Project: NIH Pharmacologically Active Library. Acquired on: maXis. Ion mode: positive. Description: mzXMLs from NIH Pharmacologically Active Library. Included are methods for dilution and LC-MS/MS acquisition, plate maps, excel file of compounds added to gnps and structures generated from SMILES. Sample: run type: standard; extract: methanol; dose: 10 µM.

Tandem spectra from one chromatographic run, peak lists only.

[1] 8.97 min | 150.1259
57.996	64
93.058	50
103.054	63
106.060	52
117.060	33
120.077	77
121.084	58
123.069	26
132.077	40
134.102	62
135.107	100
136.101	46
148.107	66
150.124	37

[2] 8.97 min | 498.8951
82.911	41
86.078	36
105.068	40
133.175	38
147.113	31
149.136	39
158.963	100
161.014	38
174.126	38
184.885	36
187.070	32
189.150	51
189.904	33
191.906	44
203.048	57
214.109	42
226.947	82
242.169	35
254.196	39
298.261	29
336.326	39
353.259	45
375.969	47
393.339	29
454.386	33
458.238	32
467.414	38
482.440	29
483.297	29
485.338	36
489.235	33
489.367	32
496.315	40
496.411	29
497.272	37
497.368	49

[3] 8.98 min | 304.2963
91.055	66
91.083	8
92.059	27
111.845	11
121.087	21
136.087	10
136.113	27
143.076	24
184.069	23
185.102	12
200.070	21
208.099	24
212.235	100
213.140	15
213.236	22
214.243	29
225.140	6
226.153	21
228.903	15
232.128	12
244.118	21
248.171	17
255.181	19
259.139	22
272.094	18
272.130	29
287.170	25
288.173	21
289.916	32
291.151	14
296.154	26
302.284	23
304.296	40

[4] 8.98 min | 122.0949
53.057	25
86.041	8
93.052	20
97.005	17
106.069	33
107.073	100
108.077	24
108.851	10
120.078	34
122.097	48

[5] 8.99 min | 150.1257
91.049	35
107.075	31
108.057	8
120.082	100
121.071	30
121.087	57
121.903	14
122.083	28
124.967	33
132.079	35
133.001	8
134.097	52
135.107	41

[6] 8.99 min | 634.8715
105.070	18
122.097	19
122.145	27
129.986	23
145.083	22
145.123	26
149.087	22
158.963	100
176.974	23
206.154	18
223.125	23
226.951	92
271.090	22
278.185	17
311.298	19
326.387	21
340.210	23
355.087	17
403.262	19
409.163	19
433.291	19
465.334	20
477.833	27
487.427	20
510.316	20
537.471	23
564.393	19
566.428	20
586.436	19
592.442	18
593.468	31
595.494	18
599.595	25
600.361	20
632.438	18
632.529	22

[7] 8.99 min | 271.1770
50.981	16
57.964	16
103.052	18
104.937	15
113.097	26
120.997	21
144.039	21
151.187	16
155.046	17
160.076	16
164.138	15
168.082	15
170.099	21
171.106	37
172.104	22
182.100	14
183.100	17
184.112	100
185.080	16
185.122	27
186.133	17
188.103	15
196.109	16
197.116	18
197.139	14
198.137	14
211.134	16
214.117	16
216.126	20
226.155	18
228.160	22
230.182	30
244.115	15
247.923	25
259.142	19
269.212	24

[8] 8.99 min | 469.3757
98.054	23
104.968	33
120.042	24
129.990	100
131.084	24
134.093	33
137.092	24
147.115	30
158.965	29
166.120	32
172.185	33
187.092	29
252.135	24
252.773	30
267.195	30
269.131	30
274.173	29
290.200	25
293.993	27
298.165	25
299.176	27
315.247	40
328.303	24
354.270	26
385.382	24
419.219	31
424.228	23
438.660	37
438.952	24
450.981	34
454.415	23
455.455	30
466.317	29
466.403	24
467.321	31
467.381	45

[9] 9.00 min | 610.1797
147.065	60
149.045	34
150.045	16
221.084	50
223.077	19
239.093	57
240.094	33
265.016	25
266.996	98
267.994	21
268.985	23
281.048	52
282.054	20
283.029	14
285.008	92
286.001	26
287.013	20
299.060	65
300.065	26
326.966	17
341.020	16
344.972	25
355.070	100
356.069	50
357.067	16
358.071	20
373.081	16
400.981	23
401.989	18
402.970	17
416.039	15
417.040	14
418.993	18
420.991	24
607.393	18
608.416	88

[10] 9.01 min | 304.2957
66.974	17
91.055	32
92.059	17
119.071	16
143.068	13
150.088	20
157.902	18
164.110	19
184.109	12
188.100	11
198.129	11
205.151	14
212.236	100
213.242	17
216.132	14
228.169	18
244.211	13
245.123	13
248.165	19
255.117	14
262.127	17
275.096	18
284.270	18
285.167	17
302.141	15
302.186	11
302.285	28

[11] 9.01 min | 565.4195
64.983	7
122.098	8
158.963	49
221.917	6
225.893	6
226.949	20
228.961	7
239.962	7
296.878	8
306.178	6
315.883	8
327.305	6
347.785	6
368.198	6
401.305	6
423.257	6
477.416	9
523.381	9
524.382	7
525.411	7
527.422	7
539.041	8
541.396	6
562.526	6
563.374	100
563.858	18
565.423	30

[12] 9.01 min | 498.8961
90.971	30
120.988	34
158.965	100
159.957	23
163.140	26
164.115	31
168.951	29
184.882	27
186.089	26
187.157	26
189.153	29
205.150	26
215.182	34
226.081	34
226.955	33
230.929	29
244.211	29
258.118	30
274.229	29
331.213	24
338.234	30
343.319	23
376.162	24
389.201	27
398.229	22
422.765	26
427.357	29
455.273	24
455.307	30
457.328	51
484.689	21
496.817	28
497.304	27
497.332	40

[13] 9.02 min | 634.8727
59.020	18
125.933	13
132.980	13
133.104	16
150.124	14
158.962	100
162.992	13
192.905	14
214.960	17
219.059	13
226.943	27
233.169	14
240.947	13
265.956	17
270.157	17
283.267	16
295.141	17
313.158	19
321.226	19
372.323	16
392.254	16
465.205	15
465.372	14
528.437	15
531.406	18
540.437	13
545.397	17
585.771	16
591.425	14
593.227	16
593.386	16
595.377	18
595.455	15
619.566	16
631.438	17
631.498	13

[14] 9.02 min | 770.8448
106.004	20
106.086	19
107.962	21
108.085	19
118.057	19
120.092	25
157.118	18
158.963	52
175.139	33
185.882	23
186.118	18
187.119	25
199.094	20
219.170	77
226.953	100
256.901	19
259.947	19
291.898	22
294.943	39
345.158	22
378.830	18
431.060	19
456.824	19
494.010	22
497.116	21
498.062	19
612.157	22
625.391	20
648.097	30
724.435	20
767.700	19
767.758	25

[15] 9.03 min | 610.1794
147.064	30
149.043	59
185.134	14
207.034	12
221.083	62
222.081	25
223.075	12
225.042	19
239.093	40
240.096	11
266.997	100
267.997	37
268.995	29
281.048	57
282.056	16
283.049	17
284.038	9
285.007	63
286.007	41
287.010	12
299.060	36
300.061	25
300.983	9
326.962	10
328.962	10
347.970	13
355.070	79
356.070	28
357.069	31
400.982	21
401.983	9
403.968	11
415.043	15
418.990	15
420.995	19
608.414	30

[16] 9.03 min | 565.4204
106.062	13
108.083	17
122.095	33
158.077	15
158.968	16
165.085	15
169.099	20
212.107	16
218.921	14
226.950	50
271.881	16
282.276	14
297.904	13
298.915	14
314.297	14
326.675	15
333.880	14
359.153	14
372.235	15
395.224	18
397.852	14
408.205	13
443.325	12
490.103	13
512.351	13
523.394	22
523.431	16
527.431	13
550.544	14
551.436	14
562.720	16
562.843	22
563.375	100
563.464	14
563.529	13
565.424	53

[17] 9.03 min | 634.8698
52.012	18
54.028	22
121.060	21
122.101	22
124.892	20
136.097	17
158.961	98
213.108	18
220.162	17
221.082	20
226.949	100
227.955	19
255.945	18
362.924	19
373.176	23
435.336	17
488.351	19
551.348	29
579.391	17
589.448	21
591.300	22
593.475	19
596.500	19
631.354	19
631.454	19
631.889	21
632.359	20
632.477	21

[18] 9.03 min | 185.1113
92.857	36
98.961	26
99.956	28
101.949	50
114.957	35
116.970	59
126.049	47
128.059	18
129.057	37
140.049	9
144.077	31
145.089	32
145.916	45
154.848	15
155.059	100
156.062	42
158.100	36
168.087	42
169.076	41
169.109	33
170.083	44
170.110	11
171.100	81
182.084	38

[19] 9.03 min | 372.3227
120.988	22
132.098	36
142.154	15
147.101	21
158.085	22
164.102	13
181.081	15
185.102	15
197.119	15
203.131	13
205.158	13
211.093	16
216.149	14
224.841	12
230.148	20
231.163	19
245.092	15
250.831	16
274.137	18
286.193	22
298.127	11
315.155	14
322.287	22
342.177	19
342.284	19
343.286	15
348.212	15
354.187	16
356.194	15
356.289	23
357.295	15
358.267	14
369.299	21
370.210	12
370.305	25
372.323	100

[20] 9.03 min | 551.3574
107.962	29
123.115	29
143.011	29
147.055	25
158.962	30
159.977	27
173.004	36
214.007	36
217.063	27
226.225	24
245.148	38
246.181	28
298.348	68
299.059	29
303.943	23
339.120	26
341.044	31
370.210	25
407.369	37
452.390	29
480.365	29
482.203	24
494.311	27
511.380	26
511.419	72
512.395	25
513.395	23
528.264	27
532.421	27
548.379	24
549.329	24
549.406	38
549.444	28
551.361	100

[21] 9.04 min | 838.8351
117.094	18
122.151	18
148.093	18
158.962	51
163.109	15
173.106	16
175.139	21
176.143	16
196.190	20
197.981	16
216.908	15
223.152	14
226.952	100
228.199	16
243.171	21
243.938	14
253.115	16
253.958	19
270.920	14
273.169	19
294.928	19
356.074	18
362.925	39
375.278	14
420.865	21
430.914	23
432.926	16
474.780	16
494.249	16
516.445	22
677.421	16
678.307	16
683.501	17
728.475	16
770.179	21
836.319	18

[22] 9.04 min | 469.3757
88.096	48
107.089	45
121.087	36
124.121	49
129.981	30
130.988	36
147.113	46
155.081	33
158.962	43
197.010	36
200.065	36
207.142	45
215.182	39
219.209	43
226.097	32
229.193	50
233.224	49
238.119	32
244.211	54
273.212	41
282.225	38
287.167	33
301.121	44
311.280	32
334.205	56
334.241	34
399.335	35
425.303	32
455.349	41
467.040	31
467.334	53
467.376	100
467.408	47
467.442	36
467.812	62
469.377	38

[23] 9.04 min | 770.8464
122.095	42
163.108	26
184.174	34
184.882	29
202.128	27
210.891	29
219.169	56
220.168	36
226.951	100
228.949	29
291.885	35
294.929	32
299.262	27
320.852	27
353.065	26
362.925	29
363.170	26
379.904	29
417.018	27
429.042	25
430.916	30
435.274	29
448.347	34
448.811	28
495.272	29
511.279	29
547.168	29
583.404	30
633.416	28
658.425	27
666.447	34
705.441	29
718.330	30
767.502	28
767.784	32
768.644	34

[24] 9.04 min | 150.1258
57.954	18
106.067	26
119.063	27
120.081	100
132.083	27
133.074	26
134.073	27
134.096	27
136.101	13
146.098	25

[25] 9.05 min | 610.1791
147.064	41
148.066	15
149.045	42
150.050	17
167.053	18
192.908	14
207.028	15
221.082	30
222.084	18
225.045	14
239.093	39
240.096	16
241.094	14
243.941	19
266.998	93
267.994	27
268.997	14
281.048	54
282.054	19
283.047	18
285.009	68
299.060	52
300.064	40
301.055	19
326.961	16
344.981	19
355.068	100
356.067	43
357.069	36
400.983	35
401.985	29
403.971	14
415.027	23
418.993	23
419.999	14
420.998	23

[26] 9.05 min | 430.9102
107.083	40
110.105	40
150.095	50
151.114	29
158.964	64
164.100	48
172.076	48
174.082	29
183.090	32
209.028	43
226.950	100
229.160	40
230.098	41
234.850	42
235.055	29
243.186	28
244.825	30
247.987	36
249.104	26
252.878	33
274.164	32
277.181	53
282.170	30
283.241	39
311.293	50
322.344	32
385.176	33
387.174	46
405.348	27
411.349	41
412.358	29
416.195	32
422.034	53
429.291	30
429.322	52
429.385	41

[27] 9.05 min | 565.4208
158.961	60
169.073	16
171.114	12
178.112	15
184.893	13
189.077	15
226.950	57
229.103	15
253.150	14
270.226	12
282.307	12
301.090	11
301.284	13
311.836	12
320.158	15
321.106	12
326.129	12
333.180	11
338.249	15
352.362	12
357.168	18
362.166	11
389.237	14
409.200	15
497.293	17
504.425	14
525.385	11
527.423	11
541.378	14
544.383	15
548.482	11
561.428	25
562.391	12
563.376	100
563.449	20

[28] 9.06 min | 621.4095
122.092	16
132.139	18
158.968	22
210.912	22
226.948	14
227.068	16
265.967	13
266.100	18
273.248	16
317.042	13
340.104	17
342.088	16
349.811	14
398.154	17
398.329	13
417.068	13
417.268	19
429.274	13
454.222	14
455.235	16
486.080	14
504.283	13
509.221	14
510.277	22
511.265	13
551.442	13
566.368	15
575.828	15
577.327	13
579.330	14
579.447	16
597.371	16
619.146	17
619.392	32
619.429	18
621.410	100

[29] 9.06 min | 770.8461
108.089	12
129.990	9
158.964	44
195.126	9
219.174	19
220.171	15
226.951	100
228.173	10
265.962	9
279.169	12
296.988	10
299.218	11
346.776	10
361.155	10
367.012	10
372.243	12
422.869	11
430.940	13
441.312	12
473.082	12
473.324	9
481.317	12
488.906	9
510.333	11
566.223	10
593.321	10
655.308	9
660.299	10
663.471	10
717.350	13
717.510	10
718.332	24
725.486	10
753.271	9
768.011	9
768.849	10

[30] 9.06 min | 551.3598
112.970	39
117.958	31
156.983	27
158.967	33
175.028	38
178.163	26
182.079	29
185.134	31
222.069	39
233.979	32
239.180	31
255.964	42
276.883	34
296.340	28
299.350	39
315.187	29
333.161	29
347.173	31
347.206	31
358.252	31
382.310	28
400.218	29
416.337	28
465.236	35
478.291	27
508.296	29
509.370	43
510.362	29
514.309	28
528.749	34
537.523	27
538.682	29
549.329	33
549.368	32
549.476	37
551.363	100

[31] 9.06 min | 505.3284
105.029	11
106.041	10
129.981	10
137.137	10
186.885	15
191.143	17
193.132	22
203.182	15
206.120	12
213.108	11
225.086	15
229.196	11
233.115	11
242.194	16
243.124	15
275.216	13
277.158	11
313.793	13
323.206	14
351.123	10
356.296	11
357.221	14
359.803	10
369.127	10
378.126	10
407.358	10
451.387	13
464.270	13
467.335	22
467.375	13
484.357	16
487.692	10
502.412	10
503.322	10
503.420	12
505.329	100

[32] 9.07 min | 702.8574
115.079	20
122.092	14
158.964	58
174.126	16
184.892	14
187.072	21
223.051	16
224.952	15
226.951	100
227.203	18
228.145	14
228.958	14
234.021	15
238.906	16
244.146	18
296.083	15
299.056	14
355.080	19
362.928	17
365.214	15
370.141	15
417.280	15
433.934	17
589.304	18
603.331	15
614.051	18
644.369	20
645.371	23
645.417	23
661.458	16
664.435	16
670.369	15
671.911	14
688.710	17
699.461	16
701.137	17

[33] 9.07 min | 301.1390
90.869	41
102.004	48
120.075	32
133.072	56
143.074	55
151.102	41
156.082	39
158.063	43
158.193	42
158.967	28
170.100	60
183.103	39
184.109	55
186.097	35
186.124	44
196.117	60
197.117	39
198.119	34
204.179	48
206.115	53
209.985	32
211.134	48
212.146	52
212.238	100
212.873	37
213.135	34
226.159	30
230.098	60
254.187	89
255.143	49
270.118	33
282.184	43
282.221	43
283.120	39
288.136	43
299.211	27

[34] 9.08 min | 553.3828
61.934	16
107.969	16
109.103	17
129.984	14
154.126	15
181.089	14
184.131	22
200.930	14
207.036	18
214.150	12
216.923	14
242.960	19
265.967	15
291.267	14
298.346	26
299.352	18
300.359	12
301.291	14
312.237	18
327.270	17
346.276	13
384.118	14
392.283	12
488.290	19
509.362	15
516.344	12
518.805	14
549.616	14
550.627	100
551.236	13
551.371	26
551.425	11
551.507	13
551.632	38

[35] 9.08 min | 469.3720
107.084	45
121.096	59
129.986	79
196.126	55
203.080	62
210.126	49
218.156	38
220.115	49
221.129	42
227.179	56
240.882	52
258.150	58
274.813	55
277.297	58
289.293	70
297.169	42
312.286	51
331.213	59
339.315	41
342.115	46
369.185	59
410.271	39
427.321	63
435.341	46
453.373	48
456.430	45
466.537	94
467.217	59
467.329	55
467.383	100

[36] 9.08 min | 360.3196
101.113	73
147.918	10
148.107	100
149.136	75
150.090	18
158.967	82
163.944	53
168.086	65
173.103	90
174.121	78
184.109	27
199.013	65
200.893	98
252.154	84
262.118	76
268.293	71
270.014	73
279.086	27
284.079	69
287.151	82
298.255	75
298.368	43
316.256	75
358.298	63
358.350	57
358.396	86

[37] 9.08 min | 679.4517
115.072	24
132.983	20
133.983	17
223.968	22
226.936	17
297.046	19
314.128	20
329.231	19
363.269	17
388.229	17
416.414	17
434.905	21
439.200	65
440.209	34
456.200	19
465.253	19
476.321	18
493.248	30
494.980	19
495.267	52
496.256	21
496.299	43
506.507	21
526.345	19
551.327	44
552.333	20
567.346	17
571.676	23
587.040	25
607.395	50
612.922	18
636.431	21
662.400	19
676.457	20
677.461	32
679.453	100

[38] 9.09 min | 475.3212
72.079	35
95.081	30
122.107	38
137.011	34
150.090	32
175.142	27
179.094	35
182.092	32
188.787	51
200.060	56
202.055	27
210.042	35
214.896	35
217.049	31
217.187	30
226.166	34
229.184	41
238.132	29
257.163	35
269.223	37
286.230	30
340.159	32
346.117	26
360.248	32
360.320	26
367.199	26
371.134	26
392.247	34
415.253	35
427.260	29
430.268	46
434.909	35
457.340	27
473.346	73
473.390	26
475.324	100

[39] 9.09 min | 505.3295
95.064	17
135.123	26
149.131	20
163.150	22
165.075	19
180.955	15
183.055	17
184.890	19
209.115	24
219.142	20
219.174	20
227.122	16
228.137	22
273.255	22
282.890	16
304.172	18
314.806	26
331.337	17
334.205	20
353.136	23
357.198	18
362.204	16
375.823	18
390.326	18
396.326	17
449.288	19
449.402	20
465.158	17
465.318	46
502.377	18
502.407	33
503.300	17
503.419	19
503.445	20
503.818	22
505.329	100

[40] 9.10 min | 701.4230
115.070	19
158.961	54
207.027	20
226.950	100
292.923	20
296.991	19
309.202	21
357.266	29
359.916	21
362.923	33
363.444	21
377.155	19
394.335	25
413.256	23
424.048	21
446.794	19
481.352	19
503.277	22
513.262	19
525.139	20
532.017	19
542.777	20
578.022	20
582.808	19
584.510	19
589.298	19
603.922	20
645.372	43
646.360	22
652.061	19
698.479	68
698.520	25
698.989	34
699.265	22
699.473	29
701.429	72
